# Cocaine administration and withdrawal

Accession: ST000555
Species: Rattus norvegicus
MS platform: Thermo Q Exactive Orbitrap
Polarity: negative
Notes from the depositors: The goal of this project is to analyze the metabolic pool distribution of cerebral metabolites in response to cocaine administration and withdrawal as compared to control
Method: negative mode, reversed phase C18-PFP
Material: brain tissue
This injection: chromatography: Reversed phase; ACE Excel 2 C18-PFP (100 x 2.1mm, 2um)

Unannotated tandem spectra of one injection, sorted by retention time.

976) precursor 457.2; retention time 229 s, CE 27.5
* 311.1 7
* 313.1 18
* 343.1 21
* 345.1 100
* 346.2 20
* 375.2 53
* 376.2 14
* 377.2 89
* 378.2 20

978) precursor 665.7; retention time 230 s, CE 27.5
* 627.9 6
* 632.5 100
* 652.1 8

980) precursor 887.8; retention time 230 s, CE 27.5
* 487.4 20
* 496.4 9
* 795.1 7
* 800.8 11
* 825.7 36
* 826.6 7
* 833.6 12
* 837.5 19
* 843.5 100
* 865.6 11
* 869.7 21
* 870.4 21
* 875.5 27
* 876.3 10

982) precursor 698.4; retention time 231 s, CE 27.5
* 421.9 10
* 423.2 10
* 431.9 10
* 442.0 9
* 628.1 5
* 648.3 4
* 663.2 98
* 675.4 10
* 678.6 8
* 682.6 100
* 683.4 24
* 687.1 16

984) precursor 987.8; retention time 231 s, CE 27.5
* 728.8 28
* 756.5 16
* 757.1 14
* 764.1 100
* 765.0 19
* 783.7 9
* 791.6 10
* 792.7 90
* 793.5 21
* 850.4 13
* 876.1 100
* 877.1 24
* 887.7 20
* 978.9 8

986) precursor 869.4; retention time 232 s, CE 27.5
* 618.4 4
* 659.4 4
* 694.4 4
* 738.4 100
* 739.5 37

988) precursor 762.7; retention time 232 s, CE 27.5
* 618.4 8
* 731.4 8
* 732.3 7
* 736.4 12
* 739.5 56
* 742.6 25
* 743.9 74
* 746.5 44
* 747.2 100
* 749.3 4
* 750.5 38
* 751.5 24
* 752.7 43
* 753.7 6

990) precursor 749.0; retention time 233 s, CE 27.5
* 441.8 9
* 648.2 6
* 654.4 5
* 655.0 4
* 663.1 100
* 663.8 11
* 664.5 6
* 715.1 11
* 737.5 4

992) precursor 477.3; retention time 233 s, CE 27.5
* 391.3 100
* 392.4 20
* 415.3 79
* 416.3 17
* 433.3 4
* 441.3 5
* 459.4 59
* 460.4 14

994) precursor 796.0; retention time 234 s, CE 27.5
* 715.2 19
* 740.7 14
* 755.8 100
* 756.6 92
* 759.4 15
* 765.3 20
* 766.0 18
* 771.4 28
* 775.3 23
* 780.1 44
* 781.3 30
* 781.9 13
* 783.4 14
* 785.9 42

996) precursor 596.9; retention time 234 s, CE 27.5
* 423.5 7
* 563.6 6
* 573.9 5
* 577.7 8
* 578.5 20
* 580.3 6
* 581.3 14
* 584.9 17
* 585.9 100

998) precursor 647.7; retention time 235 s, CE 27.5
* 570.6 4
* 582.1 8
* 592.6 6
* 599.5 7
* 606.8 13
* 614.4 30
* 628.3 15
* 631.2 27
* 633.0 10
* 635.7 100
* 636.5 4
